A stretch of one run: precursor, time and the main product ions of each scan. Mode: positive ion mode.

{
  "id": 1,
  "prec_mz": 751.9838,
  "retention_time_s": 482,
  "peakList": {"751.9805": 100, "724.4780": 3, "723.4881": 4, "722.9732": 4, "722.4727": 6, "715.9558": 2, "697.4299": 2, "685.7402": 3, "642.6782": 2, "486.8370": 2, "435.2235": 3, "393.2249": 2, "377.1673": 3, "354.0767": 2, "320.1635": 2, "291.0828": 2, "253.1031": 2, "233.1709": 5, "186.1231": 2, "175.1308": 4, "158.1247": 2, "117.0893": 6, "109.0854": 2, "108.0911": 3, "103.0374": 3, "97.0656": 2, "87.0425": 2, "81.0672": 2}
}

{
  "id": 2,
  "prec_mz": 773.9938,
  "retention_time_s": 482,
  "peakList": {"773.9974": 100, "772.4741": 3, "770.4587": 4, "744.4882": 6, "721.5006": 3, "711.4135": 3, "683.4116": 4, "675.6006": 3, "607.3818": 3, "583.3793": 3, "505.3445": 3, "389.2503": 4, "377.1742": 3, "331.2069": 5, "325.2238": 3, "309.2350": 3, "277.0681": 3, "240.9158": 3, "226.8621": 3, "175.1313": 3, "149.0235": 3, "118.0968": 3, "117.1017": 3, "115.0735": 7, "111.0731": 3, "103.0383": 4, "87.0425": 3, "79.0661": 3}
}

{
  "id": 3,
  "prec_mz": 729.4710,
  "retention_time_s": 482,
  "peakList": {"729.4658": 100, "727.4111": 2, "726.2126": 2, "718.3322": 2, "700.4578": 7, "692.3885": 3, "680.9073": 2, "666.4189": 2, "664.9417": 2, "661.4655": 2, "512.2771": 2, "391.1849": 2, "357.1771": 2, "357.1358": 2, "337.2051": 2, "333.1577": 4, "326.2141": 2, "315.1359": 2, "306.2811": 2, "284.1679": 2, "251.0642": 2, "237.1630": 2, "233.1707": 3, "186.1230": 2, "175.1354": 3, "133.0927": 2, "117.0893": 5, "108.0869": 4}
}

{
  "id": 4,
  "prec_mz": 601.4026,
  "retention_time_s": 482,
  "peakList": {"601.3984": 9, "599.3910": 13, "563.3381": 26, "525.8645": 8, "505.2993": 23, "503.8173": 8, "473.1397": 8, "447.2585": 14, "445.2755": 13, "389.2492": 10, "389.2129": 14, "371.2375": 11, "338.2079": 27, "337.2023": 100, "333.2351": 12, "329.2443": 10, "327.2241": 10, "325.2088": 52, "320.1983": 15, "319.1921": 66, "259.0616": 8, "254.8932": 8, "244.9189": 10, "233.1787": 8, "169.0999": 8, "117.0901": 14, "117.0707": 13, "117.0554": 29}
}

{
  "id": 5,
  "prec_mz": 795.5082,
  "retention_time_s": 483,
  "peakList": {"795.5024": 100, "793.5182": 8, "793.1816": 5, "792.5012": 5, "762.4619": 4, "760.3281": 4, "748.1749": 4, "735.4811": 4, "728.4805": 4, "634.1192": 4, "621.4099": 4, "503.3355": 4, "499.3433": 4, "489.2701": 4, "468.1197": 4, "460.8490": 4, "442.7686": 4, "391.2563": 4, "389.2064": 4, "254.9028": 4, "235.1253": 4, "219.1673": 4, "193.0794": 5, "144.0376": 5, "137.1062": 5, "115.0767": 10, "108.0912": 5, "101.0702": 4}
}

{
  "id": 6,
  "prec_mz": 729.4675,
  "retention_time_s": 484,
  "peakList": {"729.4663": 100, "727.4683": 1, "727.3962": 1, "726.4760": 1, "721.5749": 1, "700.9670": 3, "700.4647": 2, "681.3939": 2, "580.3530": 1, "565.3103": 1, "509.6660": 1, "507.2790": 1, "449.2389": 1, "447.2839": 2, "447.2159": 1, "429.2776": 1, "389.2437": 1, "340.1729": 1, "325.2119": 1, "313.2027": 1, "275.1097": 1, "233.1845": 2, "186.1195": 2, "157.1190": 2, "131.0676": 1, "115.0763": 1, "108.0858": 3, "97.9705": 1}
}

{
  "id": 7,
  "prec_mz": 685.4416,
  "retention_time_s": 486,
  "peakList": {"685.4424": 100, "657.9387": 1, "656.9352": 2, "656.4345": 2, "649.4089": 1, "647.1262": 1, "626.4070": 1, "535.3171": 2, "512.7184": 1, "477.2695": 1, "475.2568": 1, "447.2911": 1, "389.2457": 1, "362.1884": 1, "361.1818": 2, "354.2452": 1, "331.2022": 1, "325.2129": 1, "313.1887": 1, "303.1684": 1, "303.1380": 2, "233.1770": 1, "117.0900": 1, "115.0755": 2, "108.0855": 1, "101.0982": 1, "87.0467": 1}
}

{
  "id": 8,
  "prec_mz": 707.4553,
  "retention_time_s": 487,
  "peakList": {"707.4557": 100, "705.1304": 1, "704.4526": 2, "694.1633": 1, "679.4538": 1, "678.9492": 1, "678.4490": 4, "671.4529": 1, "670.1656": 1, "583.3987": 1, "463.2574": 1, "448.2968": 1, "447.2865": 1, "429.2795": 1, "389.2534": 1, "347.1584": 1, "337.2038": 1, "325.2062": 1, "313.1989": 1, "289.1279": 1, "255.1550": 1, "233.1725": 1, "175.1333": 3, "165.0824": 1, "157.1005": 1, "117.0900": 3, "108.0849": 2}
}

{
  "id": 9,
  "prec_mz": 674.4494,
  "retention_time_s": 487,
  "peakList": {"672.4147": 72, "671.4404": 42, "671.4053": 55, "652.3828": 73, "651.3885": 72, "635.3934": 37, "634.9072": 39, "615.4068": 39, "594.3588": 39, "593.3484": 100, "545.3598": 40, "535.3109": 67, "477.2667": 100, "420.2210": 72, "419.2263": 90, "389.2477": 64, "363.1587": 38, "361.1806": 83, "303.1410": 39, "285.1265": 34, "253.9389": 52, "233.1703": 49, "175.1335": 78, "172.1134": 36, "158.1305": 37, "157.1217": 78, "117.0910": 67, "103.0407": 96}
}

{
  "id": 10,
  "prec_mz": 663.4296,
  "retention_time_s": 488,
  "peakList": {"663.4283": 100, "661.4563": 1, "661.2108": 1, "635.4373": 1, "634.9260": 2, "634.4227": 5, "627.9348": 1, "607.3800": 1, "563.3672": 1, "491.3206": 1, "376.2010": 1, "375.2000": 1, "347.1904": 1, "343.0210": 1, "337.2392": 1, "325.2057": 1, "322.3266": 1, "317.1516": 1, "259.1119": 1, "233.1704": 1, "205.1065": 1, "183.1017": 1, "175.1317": 2, "155.0385": 1, "117.0937": 1, "104.0397": 1, "101.0994": 1, "99.0796": 2}
}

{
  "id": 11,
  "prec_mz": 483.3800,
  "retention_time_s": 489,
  "peakList": {"483.3794": 100, "481.8192": 5, "481.3634": 12, "481.2493": 9, "480.2670": 5, "453.3633": 7, "451.2422": 5, "439.2496": 4, "410.6612": 5, "408.2592": 4, "402.1889": 5, "393.2094": 4, "379.1500": 4, "361.7001": 4, "323.1159": 5, "321.2722": 6, "309.1758": 4, "293.8606": 4, "290.8897": 4, "261.1265": 4, "231.2520": 5, "217.1972": 5, "207.0525": 5, "203.0699": 5, "194.1307": 5, "190.0831": 6, "136.0701": 5, "125.0556": 5}
}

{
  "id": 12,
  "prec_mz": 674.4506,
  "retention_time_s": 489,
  "peakList": {"672.4167": 47, "671.9807": 38, "671.9279": 54, "671.4013": 39, "652.3946": 46, "651.4022": 37, "649.3671": 42, "615.7268": 50, "615.4150": 76, "593.3455": 73, "536.3104": 41, "535.3082": 99, "420.2318": 40, "419.2258": 100, "389.2410": 52, "361.1875": 42, "327.2236": 49, "313.1989": 52, "311.2837": 37, "215.1511": 38, "198.1398": 37, "191.0568": 40, "175.1319": 50, "163.0911": 37, "157.1191": 36, "117.0897": 93, "105.0743": 48, "104.0478": 41}
}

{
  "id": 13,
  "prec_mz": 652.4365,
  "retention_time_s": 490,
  "peakList": {"649.4778": 32, "649.4327": 35, "648.9113": 33, "619.3975": 43, "608.3738": 31, "607.4830": 36, "607.3636": 42, "596.3935": 62, "550.3225": 27, "549.3245": 50, "511.8008": 25, "491.2816": 56, "489.2597": 29, "433.2395": 69, "376.1977": 39, "375.1975": 100, "371.2444": 35, "325.2094": 34, "299.1449": 23, "255.1575": 29, "244.9502": 24, "219.1188": 31, "175.1336": 25, "161.0824": 45, "117.0927": 75, "117.0558": 24, "103.0374": 80, "99.0804": 24}
}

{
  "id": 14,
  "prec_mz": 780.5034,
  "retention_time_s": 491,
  "peakList": {"780.4984": 100, "778.9862": 5, "775.9763": 4, "752.0035": 5, "751.4905": 4, "740.4794": 4, "699.9791": 4, "683.4158": 4, "660.4490": 4, "640.7751": 4, "626.1304": 4, "606.3956": 4, "565.3568": 4, "369.2746": 4, "319.1331": 4, "255.1615": 5, "226.9521": 4, "222.0671": 4, "195.1513": 5, "176.1349": 4, "175.1302": 5, "175.0548": 4, "121.1036": 4, "117.0897": 10, "108.0905": 6, "103.0364": 5, "99.0579": 4, "87.0450": 4}
}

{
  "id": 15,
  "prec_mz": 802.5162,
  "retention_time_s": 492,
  "peakList": {"802.5138": 100, "800.5128": 4, "799.4877": 4, "774.5187": 3, "773.5067": 6, "627.4244": 3, "520.2454": 3, "413.2840": 3, "385.2149": 3, "375.1619": 3, "363.1626": 4, "356.9408": 3, "337.1845": 3, "318.1714": 3, "313.2046": 3, "301.8926": 3, "215.1512": 4, "186.1243": 6, "177.1124": 3, "175.1327": 5, "158.1281": 3, "157.1223": 3, "144.9481": 3, "115.0747": 4, "108.0878": 6, "107.0849": 3, "97.0657": 3, "59.9386": 3}
}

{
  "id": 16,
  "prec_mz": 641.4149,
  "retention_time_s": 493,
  "peakList": {"641.4147": 100, "639.4584": 2, "613.4162": 3, "612.9095": 5, "612.4116": 10, "593.3823": 2, "586.3832": 3, "586.0492": 5, "582.0710": 3, "581.7031": 3, "574.3864": 2, "475.8031": 3, "448.2653": 2, "447.2944": 4, "382.2219": 2, "375.2119": 2, "371.2493": 2, "353.1985": 3, "331.1771": 2, "328.1093": 2, "316.8536": 2, "314.2228": 2, "300.8825": 2, "233.1817": 3, "203.9263": 2, "115.0767": 2, "99.0776": 2, "87.0444": 2}
}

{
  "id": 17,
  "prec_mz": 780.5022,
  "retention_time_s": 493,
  "peakList": {"780.5012": 100, "778.8696": 2, "776.4857": 2, "755.4687": 2, "751.4988": 5, "744.9978": 4, "667.3897": 2, "551.2884": 2, "523.3015": 2, "494.2757": 2, "489.3892": 2, "390.2491": 2, "361.2183": 2, "345.2447": 2, "313.2027": 3, "261.1843": 2, "261.1361": 2, "244.1978": 2, "235.1259": 2, "233.1704": 5, "219.0086": 2, "176.0979": 2, "175.1324": 2, "175.0943": 2, "157.1206": 2, "157.0973": 2, "103.0429": 2, "97.0669": 2}
}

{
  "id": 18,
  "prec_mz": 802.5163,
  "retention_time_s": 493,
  "peakList": {"802.5136": 100, "800.9885": 2, "800.4989": 3, "799.4965": 3, "798.1729": 2, "777.9156": 2, "774.0137": 2, "744.7862": 2, "700.7471": 3, "653.3658": 2, "483.8111": 2, "460.7939": 2, "455.1654": 2, "447.3118": 3, "393.2134": 2, "387.2090": 2, "385.2478": 2, "353.2284": 2, "215.1405": 2, "186.1232": 2, "177.2024": 2, "175.1352": 6, "163.0936": 2, "158.1006": 3, "158.0731": 2, "117.0900": 4, "108.0841": 3, "87.0463": 3}
}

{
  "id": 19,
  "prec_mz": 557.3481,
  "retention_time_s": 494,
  "peakList": {"557.3467": 100, "555.6894": 18, "555.3643": 18, "554.3253": 37, "549.3382": 19, "538.6700": 18, "523.2651": 22, "521.4158": 19, "514.8905": 18, "496.2074": 19, "491.8021": 20, "476.2802": 21, "471.2436": 20, "454.2667": 18, "433.2407": 21, "418.2364": 19, "389.2594": 19, "342.2151": 19, "315.1820": 18, "288.1464": 18, "278.9045": 18, "257.1359": 18, "240.9086": 24, "178.0741": 19, "175.1364": 20, "163.1089": 18, "90.9772": 19, "83.0753": 25}
}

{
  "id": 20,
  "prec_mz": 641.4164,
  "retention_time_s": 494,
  "peakList": {"641.4144": 100, "639.4221": 1, "613.9203": 2, "612.9140": 5, "612.4117": 7, "605.4219": 1, "604.3805": 2, "603.4102": 2, "586.7053": 2, "586.0505": 2, "574.4164": 2, "553.1946": 2, "550.3414": 1, "505.2897": 3, "421.2514": 1, "389.2066": 3, "373.2260": 2, "371.2431": 2, "366.1563": 1, "326.2180": 2, "325.2636": 1, "305.1517": 2, "264.2164": 2, "213.1120": 1, "177.1079": 2, "141.0194": 1, "117.0923": 1, "90.9791": 1}
}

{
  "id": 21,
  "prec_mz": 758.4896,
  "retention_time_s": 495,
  "peakList": {"758.4874": 100, "756.0701": 1, "755.1138": 1, "729.9868": 2, "729.4866": 3, "681.4067": 1, "624.5397": 1, "507.2795": 1, "450.2356": 1, "449.2365": 2, "391.2449": 1, "391.1924": 2, "389.2107": 1, "338.9939": 2, "331.2316": 2, "233.1748": 2, "221.1438": 1, "207.1212": 2, "180.8946": 1, "175.1331": 3, "159.1472": 1, "133.0837": 1, "117.0908": 5, "117.0558": 1, "115.0755": 3, "108.0900": 1, "103.0399": 1, "99.0828": 1}
}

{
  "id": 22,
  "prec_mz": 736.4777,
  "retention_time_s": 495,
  "peakList": {"736.4764": 100, "720.2631": 2, "707.9745": 4, "707.4765": 3, "701.9948": 2, "696.3810": 2, "685.4495": 2, "678.7735": 2, "654.2361": 2, "506.3466": 2, "495.0657": 2, "464.2614": 2, "454.2414": 2, "447.2927": 3, "411.2053": 2, "347.1681": 2, "345.1968": 2, "215.1366": 2, "195.1430": 2, "175.1353": 3, "164.9191": 2, "157.1245": 2, "145.1253": 2, "117.0917": 3, "115.0723": 2, "108.0846": 7, "103.0394": 5, "79.0662": 5}
}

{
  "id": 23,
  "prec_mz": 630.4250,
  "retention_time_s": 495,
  "peakList": {"628.4633": 46, "628.4041": 41, "628.3660": 31, "621.3871": 50, "619.3588": 37, "564.3453": 37, "563.3350": 54, "505.2982": 44, "451.2339": 33, "447.2920": 35, "447.2590": 71, "410.2138": 38, "390.2211": 38, "389.2559": 51, "331.1716": 38, "325.2057": 42, "301.1401": 48, "195.0986": 36, "184.9707": 31, "175.1285": 47, "175.0905": 70, "157.1214": 44, "144.0759": 32, "118.0559": 31, "117.0904": 62, "117.0552": 100, "115.0747": 54, "111.0732": 36}
}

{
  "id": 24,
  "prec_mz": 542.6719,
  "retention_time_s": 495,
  "peakList": {"542.6747": 65, "540.3787": 27, "539.3625": 29, "532.3585": 28, "518.3610": 34, "507.2730": 39, "498.3044": 29, "485.3521": 100, "469.7819": 29, "447.2887": 38, "421.1983": 28, "389.2516": 83, "371.2425": 41, "364.1809": 31, "345.1525": 27, "329.1906": 29, "313.2008": 38, "311.1189": 33, "273.1479": 31, "249.1027": 29, "240.1021": 28, "218.9969": 27, "198.9998": 28, "168.0536": 33, "155.0559": 29, "151.0471": 29, "119.0884": 29, "85.0676": 42}
}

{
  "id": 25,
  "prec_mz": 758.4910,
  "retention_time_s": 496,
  "peakList": {"758.4890": 100, "756.7432": 1, "756.0204": 1, "755.4505": 1, "740.4587": 1, "730.9895": 1, "729.9918": 2, "729.4815": 2, "723.4678": 1, "544.4581": 1, "494.2790": 1, "450.2443": 1, "449.2256": 2, "391.1928": 1, "389.2541": 1, "333.1479": 2, "313.2016": 1, "275.1044": 1, "219.0824": 1, "175.1326": 3, "157.1221": 1, "117.0913": 2, "116.0707": 1, "115.0756": 2, "108.0905": 1, "101.0584": 1, "89.0611": 1, "87.0482": 1}
}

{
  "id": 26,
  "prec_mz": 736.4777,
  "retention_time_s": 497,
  "peakList": {"736.4761": 100, "734.9684": 1, "733.4788": 1, "731.1725": 1, "720.8060": 1, "708.9866": 1, "708.6003": 1, "707.9775": 2, "707.4670": 4, "695.4195": 1, "521.2901": 1, "505.1310": 1, "464.2536": 1, "429.2801": 1, "405.2130": 2, "313.1972": 1, "226.9793": 1, "205.1434": 1, "204.1509": 1, "186.1233": 1, "175.1321": 2, "140.0598": 1, "131.0722": 1, "117.0913": 3, "115.0757": 1, "108.0835": 3, "103.0402": 1, "50.9621": 1}
}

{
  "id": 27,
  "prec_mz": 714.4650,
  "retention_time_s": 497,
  "peakList": {"714.4638": 100, "712.7842": 2, "712.4277": 1, "711.4297": 2, "706.4957": 1, "686.4603": 3, "685.9670": 3, "685.4629": 3, "653.4131": 2, "651.4045": 1, "631.3300": 1, "604.4200": 1, "535.3951": 2, "433.3071": 1, "419.2251": 1, "401.2091": 1, "361.1828": 2, "303.1442": 3, "233.1702": 2, "186.1255": 1, "175.1362": 2, "147.1127": 1, "137.1041": 1, "118.0911": 2, "117.0913": 3, "108.0891": 2, "103.0382": 1, "101.0964": 2}
}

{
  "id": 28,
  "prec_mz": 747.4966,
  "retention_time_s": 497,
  "peakList": {"745.9612": 51, "745.4713": 48, "744.9652": 44, "744.4778": 37, "739.4503": 44, "715.4911": 25, "714.9612": 28, "714.4584": 72, "682.4138": 25, "681.3974": 40, "623.3618": 36, "565.3203": 51, "549.3163": 32, "507.2743": 79, "450.2298": 25, "449.2413": 63, "391.1938": 51, "333.1467": 100, "279.1174": 29, "253.1289": 27, "241.1600": 33, "206.1421": 40, "133.0843": 50, "117.0947": 71, "117.0559": 35, "115.0750": 43, "103.0397": 32, "99.0849": 26}
}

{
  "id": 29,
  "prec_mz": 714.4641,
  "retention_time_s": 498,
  "peakList": {"714.4627": 100, "712.9433": 1, "712.8412": 1, "712.5238": 2, "711.4299": 2, "708.6482": 1, "708.4525": 1, "686.4668": 2, "685.9551": 2, "685.4543": 2, "678.9547": 1, "678.4425": 1, "651.3846": 1, "630.0073": 1, "535.3123": 2, "419.2245": 1, "390.2530": 1, "389.2508": 1, "361.1856": 2, "303.1400": 2, "255.1602": 1, "221.0140": 1, "175.1317": 2, "133.0854": 1, "117.0895": 3, "115.0759": 1, "108.0861": 2, "103.0365": 2}
}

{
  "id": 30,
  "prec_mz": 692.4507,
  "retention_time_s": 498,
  "peakList": {"692.4506": 100, "690.4550": 2, "668.7061": 1, "664.9586": 3, "664.4488": 2, "663.9454": 2, "657.4376": 1, "656.9420": 2, "635.4153": 2, "634.7735": 2, "628.8801": 1, "549.3138": 1, "544.5233": 1, "492.2615": 1, "473.1624": 1, "389.2364": 1, "291.2131": 2, "258.1574": 1, "257.0885": 1, "218.9471": 1, "186.1175": 1, "180.1149": 1, "157.1222": 2, "117.0891": 3, "115.0754": 2, "108.0877": 2, "99.1035": 1, "99.0823": 2}
}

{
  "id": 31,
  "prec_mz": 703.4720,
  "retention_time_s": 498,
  "peakList": {"700.4675": 35, "699.9460": 33, "663.9181": 38, "659.3028": 56, "652.3951": 40, "651.3957": 100, "645.0858": 41, "594.3456": 42, "593.3513": 47, "592.3446": 33, "535.3082": 64, "477.2641": 73, "429.3035": 32, "419.2247": 92, "389.2547": 58, "373.2357": 33, "361.1807": 92, "359.1644": 41, "302.8851": 35, "285.1274": 37, "263.1468": 33, "205.1086": 94, "175.1291": 94, "147.0631": 36, "119.0702": 46, "103.0378": 70, "99.0792": 47, "90.9797": 54}
}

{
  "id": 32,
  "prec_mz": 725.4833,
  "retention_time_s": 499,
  "peakList": {"723.8118": 35, "723.4521": 82, "722.9678": 35, "722.4507": 69, "695.4254": 50, "693.4423": 35, "692.9683": 54, "692.9379": 37, "692.4503": 61, "664.0944": 34, "663.4502": 30, "637.3810": 37, "580.3309": 36, "521.2993": 58, "463.2523": 50, "405.2077": 74, "389.2472": 48, "347.1674": 34, "331.2054": 29, "273.2139": 34, "239.1454": 33, "230.1110": 27, "191.0873": 30, "175.1333": 49, "157.1200": 29, "147.0652": 29, "133.0858": 37, "117.0925": 100}
}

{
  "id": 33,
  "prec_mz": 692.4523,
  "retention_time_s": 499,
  "peakList": {"692.4506": 100, "664.4490": 1, "663.9471": 3, "663.4434": 4, "660.7105": 1, "654.9235": 1, "646.0960": 1, "637.4088": 1, "635.0859": 1, "630.7443": 1, "607.3698": 1, "549.3187": 1, "491.2795": 2, "447.2963": 1, "389.2394": 1, "376.1989": 1, "375.1964": 1, "313.1963": 1, "255.1531": 1, "233.1753": 2, "216.9298": 1, "184.9763": 1, "179.0945": 1, "175.1336": 2, "137.1084": 1, "117.0901": 2, "108.0844": 2, "99.0808": 1}
}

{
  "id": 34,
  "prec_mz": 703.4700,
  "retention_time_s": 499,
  "peakList": {"700.4388": 36, "699.9591": 37, "670.4602": 36, "651.3990": 96, "645.0939": 58, "644.7374": 64, "634.4244": 40, "594.3542": 32, "593.3509": 86, "536.3102": 57, "535.3112": 100, "477.2661": 98, "447.2943": 37, "419.2253": 84, "361.1818": 59, "359.2058": 34, "331.2063": 36, "285.1350": 38, "226.9487": 42, "205.1069": 59, "177.1148": 40, "175.1312": 52, "158.9613": 41, "157.1225": 33, "117.0903": 45, "103.0381": 48, "99.0809": 49, "89.0527": 32}
}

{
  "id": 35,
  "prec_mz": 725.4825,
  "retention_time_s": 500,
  "peakList": {"723.7968": 100, "723.4551": 84, "722.9583": 57, "722.4496": 88, "721.9532": 63, "700.4482": 58, "696.4256": 41, "695.4162": 60, "692.9501": 58, "692.4516": 96, "664.1252": 48, "637.3766": 49, "579.3311": 58, "521.2913": 52, "505.3443": 48, "463.2516": 97, "448.3001": 43, "447.3038": 52, "405.2159": 63, "331.2040": 48, "291.2112": 64, "193.1517": 43, "175.1330": 56, "157.1038": 63, "137.1088": 45, "117.1097": 44, "117.0912": 63, "103.0405": 43}
}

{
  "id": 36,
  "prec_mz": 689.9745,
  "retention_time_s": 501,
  "peakList": {"687.4767": 26, "687.4453": 39, "686.4685": 33, "665.4294": 25, "663.9498": 42, "663.4471": 100, "634.7659": 20, "630.4178": 24, "607.3766": 39, "606.3862": 28, "579.3519": 19, "549.3206": 22, "493.2830": 29, "491.2955": 23, "447.2920": 35, "433.2417": 34, "429.2819": 25, "415.2303": 20, "375.1953": 44, "357.1968": 22, "186.1209": 24, "179.0926": 26, "118.1019": 26, "117.0903": 22, "108.0863": 36, "103.0531": 19, "103.0369": 24, "99.0822": 22}
}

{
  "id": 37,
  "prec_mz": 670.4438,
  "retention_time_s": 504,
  "peakList": {"670.4448": 100, "667.7563": 1, "667.4967": 2, "667.4050": 1, "642.9467": 1, "642.4397": 4, "641.9429": 4, "641.4404": 8, "635.4448": 1, "632.4216": 1, "615.7380": 1, "615.0744": 2, "610.0924": 2, "605.7277": 1, "564.3621": 1, "447.2534": 3, "421.6932": 1, "389.2209": 2, "359.2237": 1, "353.2085": 1, "331.1765": 2, "249.1905": 2, "177.1649": 1, "176.1107": 1, "175.1380": 1, "159.1366": 1, "129.0773": 1, "99.0809": 1}
}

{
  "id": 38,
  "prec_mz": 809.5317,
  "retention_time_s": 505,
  "peakList": {"809.5313": 100, "806.5148": 2, "796.7120": 2, "781.0367": 2, "780.5234": 2, "757.4903": 2, "755.4698": 2, "725.4238": 2, "707.9999": 2, "684.9843": 2, "621.4329": 2, "465.1413": 2, "435.2145": 2, "429.2895": 2, "375.2281": 2, "353.2365": 2, "233.1755": 2, "209.1181": 2, "180.0875": 2, "177.1182": 2, "176.1331": 2, "157.1205": 2, "157.1044": 3, "131.0679": 2, "118.0969": 2, "117.0939": 3, "100.0270": 2, "79.0689": 2}
}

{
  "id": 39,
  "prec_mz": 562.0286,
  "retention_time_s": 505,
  "peakList": {"562.0283": 100, "560.4285": 23, "559.4254": 27, "559.3748": 12, "505.3350": 10, "469.2922": 16, "461.2563": 11, "447.3000": 16, "430.2850": 14, "396.2279": 10, "363.1633": 11, "361.1815": 10, "338.8663": 11, "331.2119": 13, "315.2107": 10, "314.2013": 14, "266.0955": 11, "255.1536": 12, "117.0905": 16, "103.0417": 12, "99.0769": 10, "81.0701": 12}
}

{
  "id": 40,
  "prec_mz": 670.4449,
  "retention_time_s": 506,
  "peakList": {"670.4459": 100, "667.4808": 1, "667.4102": 2, "651.4346": 2, "650.4265": 3, "650.1045": 1, "642.4476": 4, "641.9489": 1, "641.4415": 7, "632.4219": 2, "621.4021": 1, "616.4058": 2, "615.4017": 1, "610.4091": 3, "610.0776": 3, "563.3472": 1, "529.9648": 1, "505.2994": 2, "448.2675": 1, "447.2636": 2, "389.2195": 3, "331.2121": 2, "331.1732": 1, "313.2007": 1, "215.0171": 1, "175.0993": 2, "117.0964": 2, "87.0456": 1}
}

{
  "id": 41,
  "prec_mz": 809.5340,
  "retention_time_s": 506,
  "peakList": {"809.5337": 100, "807.5858": 2, "807.3198": 1, "806.5687": 1, "806.5261": 1, "784.4842": 1, "783.4929": 2, "780.5520": 2, "716.3459": 1, "667.3941": 2, "581.3552": 1, "563.3732": 1, "493.2622": 2, "447.3055": 2, "389.2599": 2, "377.1805": 2, "359.1726": 1, "331.2108": 1, "319.1342": 2, "276.1232": 1, "239.1698": 1, "233.1788": 2, "207.1039": 1, "206.1352": 1, "175.1335": 3, "147.0658": 1, "131.0755": 1, "117.0935": 4}
}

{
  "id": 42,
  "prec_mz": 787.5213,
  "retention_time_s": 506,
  "peakList": {"787.5211": 100, "785.5956": 1, "785.5244": 1, "777.2666": 1, "759.0268": 3, "752.0024": 2, "710.9662": 1, "686.4636": 1, "565.3287": 2, "508.2967": 1, "440.1662": 1, "429.2853": 1, "413.2451": 1, "391.2071": 1, "389.2524": 1, "326.2368": 1, "302.2111": 2, "255.1461": 1, "233.1763": 1, "187.1344": 1, "175.1358": 3, "157.1217": 2, "117.0933": 2, "115.0798": 4, "108.0862": 2, "103.0431": 2, "99.0790": 2, "87.0456": 1}
}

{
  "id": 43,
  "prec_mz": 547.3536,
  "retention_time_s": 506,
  "peakList": {"547.3524": 100, "545.3923": 15, "545.3781": 17, "511.3356": 13, "503.3277": 16, "500.7548": 14, "499.3412": 19, "490.3100": 14, "479.2025": 14, "463.2616": 13, "461.2743": 18, "447.2957": 13, "435.2203": 20, "418.2534": 15, "389.2587": 15, "372.7181": 13, "360.2224": 13, "350.1649": 13, "320.8658": 15, "319.1348": 15, "313.1919": 16, "243.1027": 13, "220.9458": 14, "203.0925": 14, "159.1192": 14, "124.0811": 13, "117.0974": 22, "107.0926": 18}
}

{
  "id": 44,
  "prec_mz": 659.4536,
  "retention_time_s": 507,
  "peakList": {"657.4683": 36, "656.4281": 35, "635.7464": 37, "635.4252": 28, "621.3915": 40, "600.3842": 33, "593.3792": 29, "564.3502": 30, "563.3441": 34, "506.3075": 46, "505.3084": 100, "447.3042": 37, "447.2627": 60, "433.2744": 32, "390.2128": 27, "389.2532": 31, "389.2217": 55, "371.2054": 25, "333.1856": 31, "332.1847": 32, "331.1743": 29, "313.1660": 53, "255.1573": 30, "205.1439": 27, "175.0992": 27, "117.0913": 31, "117.0588": 41, "115.0779": 29}
}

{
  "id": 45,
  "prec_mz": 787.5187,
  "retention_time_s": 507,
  "peakList": {"787.5181": 100, "784.9305": 2, "759.5247": 1, "759.0043": 2, "758.5178": 2, "755.4939": 2, "623.3542": 1, "607.3615": 1, "507.2935": 1, "449.2353": 2, "447.2978": 1, "391.1975": 2, "333.1538": 1, "332.2101": 2, "331.2092": 1, "315.2351": 1, "255.1613": 1, "233.1774": 1, "215.1463": 2, "204.1758": 1, "187.0986": 1, "186.1182": 2, "175.1357": 2, "159.1400": 1, "133.0829": 1, "118.1004": 1, "117.0907": 2, "115.0734": 2}
}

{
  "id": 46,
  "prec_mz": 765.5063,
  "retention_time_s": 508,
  "peakList": {"765.5059": 100, "737.5164": 1, "736.4948": 3, "729.0745": 1, "709.1318": 2, "695.4262": 2, "661.4564": 1, "579.3329": 2, "566.7301": 1, "563.3795": 1, "505.3424": 1, "491.3080": 1, "464.2709": 1, "405.2083": 2, "347.1753": 2, "329.1654": 2, "194.1024": 2, "176.1384": 2, "175.1331": 1, "158.1289": 2, "157.1226": 1, "117.0928": 3, "115.0793": 2, "108.0868": 2, "103.0392": 3, "101.0974": 1, "99.0828": 3, "87.0473": 3}
}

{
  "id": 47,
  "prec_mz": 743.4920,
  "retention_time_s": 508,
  "peakList": {"743.4909": 100, "741.5432": 1, "714.9887": 2, "714.4870": 3, "709.4495": 2, "701.0920": 1, "683.7808": 2, "681.7512": 1, "678.9615": 1, "630.7474": 1, "593.3571": 1, "447.2963": 2, "389.2522": 2, "361.1877": 2, "304.1454": 2, "233.1765": 2, "205.1122": 1, "186.1210": 1, "175.1347": 4, "172.0920": 1, "157.1236": 1, "137.1089": 1, "134.0893": 1, "133.0852": 2, "117.0902": 2, "108.0876": 6, "103.0389": 4, "99.0818": 2}
}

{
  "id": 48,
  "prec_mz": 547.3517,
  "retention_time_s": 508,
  "peakList": {"547.3546": 100, "545.3694": 30, "534.8442": 35, "534.3387": 33, "505.8201": 31, "504.3190": 33, "486.8562": 31, "460.2787": 30, "447.2947": 33, "435.2248": 35, "407.1966": 32, "389.2510": 47, "374.2178": 30, "357.2078": 30, "349.1792": 42, "338.8697": 32, "331.2144": 31, "322.1805": 32, "319.1474": 31, "293.9254": 33, "241.9226": 31, "217.2026": 30, "217.0854": 39, "190.0497": 35, "144.0847": 31, "138.0289": 39, "125.0215": 36, "100.0786": 30}
}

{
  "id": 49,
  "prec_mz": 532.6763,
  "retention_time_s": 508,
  "peakList": {"532.6754": 100, "526.3133": 30, "505.9766": 32, "453.2810": 32, "449.3154": 28, "449.2354": 41, "409.2571": 27, "403.2468": 33, "352.1908": 28, "351.2364": 42, "333.1554": 39, "331.2114": 31, "328.2247": 33, "327.2256": 38, "305.1568": 38, "221.1404": 27, "186.1562": 27, "174.0745": 27, "173.1002": 27, "140.0048": 27, "132.9866": 29, "117.0894": 38, "115.0803": 30, "109.1013": 27, "103.0456": 64}
}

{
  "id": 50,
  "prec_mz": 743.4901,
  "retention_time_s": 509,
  "peakList": {"743.4896": 100, "730.1141": 1, "714.9859": 3, "714.4817": 2, "683.7833": 1, "683.4573": 1, "564.3840": 1, "563.4111": 1, "536.3242": 1, "447.2955": 1, "389.2516": 1, "361.1806": 2, "331.2127": 1, "303.1397": 1, "273.1699": 1, "186.1248": 1, "175.1331": 1, "163.0949": 1, "157.1030": 1, "141.0177": 1, "137.1191": 1, "131.0703": 2, "117.0908": 3, "115.0773": 4, "108.1004": 1, "108.0842": 1, "103.0376": 1}
}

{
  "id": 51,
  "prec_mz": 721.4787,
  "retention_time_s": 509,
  "peakList": {"721.4763": 100, "718.4691": 2, "695.4642": 1, "692.9731": 3, "692.4723": 3, "665.4224": 2, "664.4266": 2, "607.3631": 1, "492.2930": 2, "491.2762": 2, "447.2961": 2, "404.2482": 1, "389.2520": 1, "375.2145": 1, "331.7479": 1, "327.2269": 2, "317.1531": 2, "313.1993": 1, "255.1560": 1, "195.1469": 1, "175.1333": 3, "172.1124": 1, "157.1243": 2, "117.0913": 2, "115.0762": 2, "108.0872": 2, "103.0389": 3, "100.0843": 1}
}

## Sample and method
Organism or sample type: Mus musculus
Instrument: maXis
Time: day after treatment: d11
Treatment: drinking water only (control)
Method: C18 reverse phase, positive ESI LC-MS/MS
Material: feces
Treatment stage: Post-treatment
Keywords: Metabolomics
